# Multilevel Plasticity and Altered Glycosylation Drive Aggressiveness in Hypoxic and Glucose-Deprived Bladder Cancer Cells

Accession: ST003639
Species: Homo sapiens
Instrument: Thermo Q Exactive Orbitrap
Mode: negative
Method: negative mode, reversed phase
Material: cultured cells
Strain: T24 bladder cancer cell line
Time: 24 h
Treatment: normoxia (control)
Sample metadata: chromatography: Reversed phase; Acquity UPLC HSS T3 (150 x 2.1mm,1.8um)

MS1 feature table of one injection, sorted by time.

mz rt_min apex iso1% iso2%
254.882 0.96 1.4e5 - -
279.909 0.96 1.4e5 - -
386.786 0.96 1.1e5 - -
221.060 0.96 9.6e4 - -
197.818 0.99 4.7e5 - -
160.849 0.99 3.9e5 - -
160.787 0.99 3.9e5 - -
142.974 0.99 3.8e5 - -
160.820 0.99 3.1e5 - -
156.915 0.99 3.0e5 - -
160.863 0.99 3.0e5 - -
306.826 0.99 3.0e5 - -
194.937 0.99 2.9e5 - -
264.829 0.99 2.9e5 - -
286.840 0.99 2.4e5 - -
186.856 0.99 2.4e5 - -
296.860 0.99 2.1e5 - -
223.843 0.99 2.0e5 - -
302.535 0.99 1.6e5 - -
232.893 0.99 1.4e5 - -
238.901 0.99 1.4e5 - -
358.861 0.99 1.3e5 - -
164.829 0.99 1.3e5 - -
354.063 0.99 1.2e5 - -
160.835 1.01 4.6e5 - -
274.879 1.01 3.6e5 - -
98.955 1.01 3.6e5 - -
128.891 1.01 3.0e5 - -
402.758 1.01 1.9e5 - -
210.960 1.01 1.5e5 - -
330.871 1.01 1.5e5 - -
360.743 1.01 1.4e5 - -
218.896 1.01 1.2e5 - -
210.932 1.01 1.2e5 - -
306.816 1.01 1.2e5 - -
322.788 1.01 1.1e5 - -
284.834 1.01 1.1e5 - -
286.913 1.01 8.2e4 - -
174.947 1.03 3.4e5 - -
160.896 1.03 3.0e5 - -
116.071 1.03 2.2e5 - -
234.860 1.03 1.9e5 - -
202.910 1.03 1.8e5 - -
304.781 1.03 1.3e5 - -
276.875 1.03 1.2e5 - -
197.826 1.03 1.0e5 - -
244.815 1.03 9.5e4 - -
121.943 1.05 4.1e5 - -
195.821 1.05 3.8e5 - -
162.894 1.05 2.7e5 - -
164.947 1.05 2.2e5 - -
230.850 1.05 1.9e5 - -
212.878 1.05 1.4e5 - -
261.814 1.05 1.3e5 - -
260.788 1.05 1.2e5 - -
170.893 1.05 1.1e5 - -
228.843 1.05 9.2e4 - -
188.853 1.05 7.6e4 - -
197.882 1.07 3.8e5 - -
253.828 1.07 1.8e5 - -
199.881 1.07 1.7e5 - -
255.234 1.07 1.2e5 - -
198.888 1.07 9.1e4 - -
152.035 1.07 8.9e4 - -
117.055 1.07 8.3e4 - -
155.026 1.07 8.0e4 - -
256.823 1.09 2.4e5 - -
258.820 1.09 1.8e5 - -
246.822 1.09 1.2e5 - -
199.727 1.09 9.8e4 - -
312.814 1.09 8.6e4 - -
104.953 1.11 4.2e5 - -
197.820 1.11 2.0e5 - -
222.916 1.11 1.6e5 - -
253.862 1.11 1.2e5 - -
341.795 1.11 1.0e5 - -
339.750 1.11 9.6e4 - -
214.854 1.11 9.1e4 - -
225.829 1.11 7.9e4 - -
206.861 1.11 7.3e4 - -
181.839 1.14 5.8e5 - -
165.844 1.14 4.8e5 - -
140.953 1.14 4.5e5 - -
208.837 1.14 2.5e5 - -
244.825 1.14 1.6e5 - -
303.922 1.14 1.4e5 - -
175.849 1.14 1.3e5 - -
142.951 1.14 1.2e5 - -
319.812 1.14 1.1e5 - -
221.826 1.14 1.0e5 - -
232.945 1.14 9.7e4 - -
210.834 1.14 8.9e4 - -
118.930 1.14 8.7e4 - -
195.829 1.14 8.1e4 - -
321.809 1.14 7.7e4 - -
224.883 1.14 7.2e4 - -
341.896 1.14 6.8e4 - -
156.895 1.16 4.9e5 - -
211.831 1.16 4.0e5 - -
170.946 1.16 2.4e5 - -
206.840 1.16 2.2e5 - -
140.917 1.16 1.6e5 - -
244.898 1.16 1.3e5 - -
195.842 1.16 1.1e5 - -
222.886 1.16 1.1e5 - -
235.942 1.16 8.0e4 - -
215.905 1.16 8.0e4 - -
183.836 1.16 7.9e4 - -
322.842 1.16 7.4e4 - -
305.818 1.16 6.5e4 - -
223.832 1.18 3.7e5 - -
181.947 1.18 2.7e5 - -
143.883 1.18 2.5e5 - -
138.920 1.18 2.0e5 - -
169.874 1.18 1.7e5 - -
314.737 1.18 1.4e5 - -
171.889 1.18 1.2e5 - -
185.878 1.18 1.2e5 - -
246.927 1.18 8.2e4 - -
122.987 1.18 7.5e4 - -
283.836 1.18 6.4e4 - -
231.864 1.20 3.8e5 - -
312.740 1.20 1.0e5 - -
128.959 1.20 1.0e5 - -
158.892 1.20 9.4e4 - -
125.883 1.20 9.0e4 - -
221.903 1.20 8.3e4 - -
183.887 1.20 8.1e4 - -
226.918 1.20 5.4e4 - -
196.894 1.22 6.1e5 - -
199.899 1.22 4.6e5 - -
265.852 1.22 4.6e5 - -
241.893 1.22 3.9e5 - -
225.898 1.22 3.3e5 - -
197.799 1.22 3.1e5 - -
216.899 1.22 2.3e5 - -
191.868 1.22 2.3e5 - -
219.863 1.22 2.2e5 - -
297.829 1.22 1.9e5 - -
213.897 1.22 1.8e5 - -
169.907 1.22 1.8e5 - -
254.854 1.22 1.8e5 - -
145.880 1.22 1.7e5 - -
232.915 1.22 1.5e5 - -
233.861 1.22 1.4e5 - -
287.799 1.22 1.2e5 - -
227.895 1.22 1.1e5 - -
152.904 1.22 1.1e5 - -
213.873 1.22 1.1e5 - -
120.898 1.22 9.7e4 - -
123.877 1.22 9.0e4 - -
195.907 1.22 8.8e4 - -
178.904 1.22 7.3e4 - -
75.008 1.24 1.2e5 - -
275.881 1.24 9.9e4 - -
496.946 1.27 2.9e5 - -
524.941 1.27 2.7e5 - -
514.912 1.27 2.3e5 - -
251.864 1.27 2.0e5 - -
161.856 1.27 1.5e5 - -
267.945 1.29 6.4e5 - -
444.036 1.29 6.1e5 - -
272.090 1.29 5.6e5 - -
289.069 1.29 5.3e5 - -
233.947 1.29 4.6e5 - -
426.024 1.29 4.5e5 - -
150.042 1.29 4.3e5 - -
404.016 1.29 4.1e5 - -
588.078 1.29 3.8e5 - -
341.040 1.29 3.6e5 - -
397.971 1.29 3.4e5 - -
344.034 1.29 3.4e5 - -
452.084 1.29 3.2e5 - -
191.020 1.29 3.0e5 - -
386.019 1.29 2.6e5 - -
239.913 1.29 2.3e5 - -
421.008 1.29 2.0e5 - -
380.001 1.29 1.9e5 - -
290.875 1.29 1.7e5 - -
288.878 1.29 1.7e5 - -
604.072 1.29 1.6e5 - -
384.034 1.29 1.6e5 - -
420.011 1.29 1.5e5 - -
448.020 1.29 1.1e5 - -
631.941 1.29 9.5e4 - -
155.867 1.29 8.8e4 - -
174.002 1.31 6.0e5 - -
148.980 1.31 5.9e5 - -
252.980 1.31 5.0e5 - -
263.009 1.31 4.9e5 - -
579.029 1.31 4.3e5 - -
241.917 1.31 4.0e5 - -
210.959 1.31 3.2e5 - -
409.960 1.31 3.1e5 - -
218.891 1.31 2.7e5 - -
273.901 1.31 2.6e5 - -
144.959 1.31 2.5e5 - -
198.925 1.31 2.4e5 - -
254.977 1.31 2.4e5 - -
166.969 1.31 2.2e5 - -
171.896 1.31 2.0e5 - -
208.974 1.31 1.9e5 - -
176.925 1.31 1.7e5 - -
240.921 1.31 1.7e5 - -
367.928 1.31 1.6e5 - -
440.024 1.31 1.3e5 - -
205.952 1.31 1.3e5 - -
286.927 1.31 1.3e5 - -
275.890 1.31 1.2e5 - -
233.958 1.31 1.2e5 - -
194.965 1.31 1.2e5 - -
192.990 1.31 1.0e5 - -
164.829 1.31 7.9e4 - -
244.948 1.31 7.0e4 - -
208.954 1.33 5.4e5 - -
223.918 1.33 3.4e5 - -
160.836 1.33 2.2e5 - -
149.003 1.33 2.1e5 - -
260.926 1.33 1.6e5 - -
226.981 1.33 1.6e5 - -
234.956 1.33 1.2e5 - -
256.938 1.33 9.3e4 - -
286.971 1.33 8.8e4 - -
101.023 1.35 3.6e5 - -
285.074 1.35 2.3e5 - -
103.039 1.35 2.0e5 - -
315.835 1.35 1.0e5 - -
171.889 1.37 1.0e5 - -
142.951 1.37 9.4e4 - -
354.062 1.37 8.1e4 - -
161.849 1.39 6.4e5 - -
221.843 1.39 4.4e5 - -
267.849 1.39 3.1e5 - -
231.864 1.39 1.3e5 - -
196.944 1.39 1.2e5 - -
391.977 1.39 1.0e5 - -
174.915 1.39 8.8e4 - -
219.863 1.41 1.4e5 - -
206.840 1.41 1.1e5 - -
254.854 1.41 1.1e5 - -
226.824 1.41 9.0e4 - -
298.071 1.44 3.1e5 - -
124.885 1.44 1.2e5 - -
328.034 1.44 8.1e4 - -
160.851 1.44 7.4e4 - -
162.848 1.44 6.0e4 - -
282.085 1.46 6.4e5 - -
260.046 1.46 5.2e5 - -
257.958 1.46 4.5e5 - -
330.070 1.46 3.5e5 - -
218.067 1.46 3.4e5 - -
305.048 1.46 3.3e5 - -
250.017 1.46 2.8e5 - -
267.987 1.46 2.7e5 - -
241.885 1.46 2.6e5 - -
365.052 1.46 2.5e5 - -
188.046 1.46 2.4e5 - -
275.011 1.46 2.3e5 - -
236.979 1.46 2.0e5 - -
335.062 1.46 1.9e5 - -
292.927 1.46 1.9e5 - -
218.062 1.46 1.9e5 - -
290.930 1.46 1.8e5 - -
325.033 1.46 1.6e5 - -
282.980 1.46 1.6e5 - -
327.990 1.46 1.6e5 - -
277.862 1.46 1.6e5 - -
275.022 1.46 1.5e5 - -
174.829 1.46 1.4e5 - -
99.008 1.46 1.4e5 - -
243.882 1.46 1.4e5 - -
162.846 1.46 1.3e5 - -
293.009 1.46 1.3e5 - -
254.953 1.46 1.3e5 - -
344.006 1.46 1.3e5 - -
333.978 1.46 1.1e5 - -
264.068 1.46 1.1e5 - -
264.993 1.46 9.9e4 - -
239.988 1.46 9.8e4 - -
252.014 1.46 9.7e4 - -
208.837 1.46 8.9e4 - -
190.043 1.46 8.9e4 - -
173.885 1.46 6.2e4 - -
152.035 1.46 5.5e4 - -
204.994 1.48 5.4e5 - -
312.096 1.48 3.3e5 - -
216.944 1.48 3.3e5 - -
174.978 1.48 3.1e5 - -
302.067 1.48 2.9e5 - -
279.859 1.48 2.1e5 - -
208.912 1.48 2.1e5 - -
200.972 1.48 2.1e5 - -
73.028 1.48 2.0e5 - -
201.997 1.48 2.0e5 - -
190.943 1.48 1.4e5 - -
185.007 1.48 1.2e5 - -
236.969 1.48 8.1e4 - -
281.856 1.50 1.3e5 - -
163.846 1.52 5.8e5 - -
168.875 1.52 1.5e5 - -
223.840 1.52 7.5e4 - -
222.830 1.54 3.1e5 - -
161.045 1.54 1.7e5 - -
232.915 1.54 1.6e5 - -
171.871 1.54 1.5e5 - -
212.939 1.54 1.4e5 - -
160.788 1.54 1.0e5 - -
125.883 1.54 9.9e4 - -
145.880 1.54 9.5e4 - -
162.784 1.54 9.3e4 - -
195.898 1.54 7.6e4 - -
181.938 1.54 5.7e4 - -
283.069 1.57 4.1e5 - -
299.825 1.57 7.6e4 - -
202.910 1.57 6.6e4 - -
235.927 1.59 3.1e5 - -
220.854 1.59 2.3e5 - -
222.851 1.59 1.8e5 - -
306.774 1.59 1.6e5 - -
308.771 1.59 1.5e5 - -
290.804 1.59 8.8e4 - -
242.876 1.59 8.7e4 - -
227.895 1.59 8.4e4 - -
135.946 1.59 8.0e4 - -
302.827 1.59 6.6e4 - -
247.924 1.59 5.8e4 - -
182.897 1.61 6.1e5 - -
229.875 1.61 4.6e5 - -
224.827 1.61 2.8e5 - -
297.828 1.61 2.6e5 - -
208.917 1.61 2.0e5 - -
231.872 1.61 1.6e5 - -
288.807 1.61 1.3e5 - -
262.922 1.61 1.1e5 - -
142.875 1.61 9.9e4 - -
375.845 1.61 8.3e4 - -
185.878 1.61 8.2e4 - -
213.874 1.61 7.8e4 - -
206.861 1.61 7.4e4 - -
178.986 1.61 7.3e4 - -
144.872 1.61 6.7e4 - -
188.853 1.61 5.8e4 - -
184.944 1.63 3.6e5 - -
179.903 1.63 3.0e5 - -
264.883 1.63 1.6e5 - -
152.904 1.63 1.5e5 - -
378.847 1.63 8.8e4 - -
113.988 1.63 7.0e4 - -
189.849 1.63 6.9e4 - -
246.849 1.63 6.4e4 - -
305.776 1.63 6.2e4 - -
225.002 1.65 4.6e5 - -
252.997 1.65 1.9e5 - -
248.910 1.65 1.2e5 - -
137.909 1.65 9.0e4 - -
156.948 1.65 9.0e4 - -
263.890 1.65 8.9e4 - -
246.927 1.65 8.3e4 - -
128.959 1.65 8.0e4 - -
208.942 1.65 6.2e4 - -
307.774 1.65 6.2e4 - -
275.881 1.68 1.6e5 - -
289.797 1.68 1.1e5 - -
315.805 1.68 7.6e4 - -
153.912 1.68 6.8e4 - -
147.066 1.68 6.4e4 - -
185.939 1.68 5.7e4 - -
296.831 1.68 5.5e4 - -
232.859 1.70 1.3e5 - -
218.931 1.70 7.7e4 - -
277.878 1.70 7.6e4 - -
163.872 1.70 6.8e4 - -
325.864 1.70 5.9e4 - -
310.768 1.70 5.4e4 - -
131.034 1.72 5.0e5 - -
174.865 1.72 2.4e5 - -
238.859 1.72 2.2e5 - -
129.019 1.72 1.2e5 - -
162.846 1.72 9.3e4 - -
187.869 1.72 6.3e4 - -
190.051 1.74 4.7e5 - -
161.875 1.74 4.7e5 - -
207.078 1.74 4.6e5 - -
222.031 1.74 4.4e5 - -
284.002 1.74 4.1e5 - -
172.830 1.74 3.9e5 - -
309.006 1.74 3.6e5 - -
130.874 1.74 2.0e5 - -
178.916 1.74 1.3e5 - -
178.969 1.74 1.3e5 - -
187.852 1.74 1.1e5 - -
127.881 1.74 1.1e5 - -
176.826 1.74 6.5e4 - -
249.862 1.74 6.5e4 - -
330.808 1.74 6.1e4 - -
204.864 1.76 1.1e5 - -
234.856 1.76 8.1e4 - -
221.094 1.79 2.7e5 - -
265.084 1.79 2.7e5 - -
357.090 1.79 1.9e5 - -
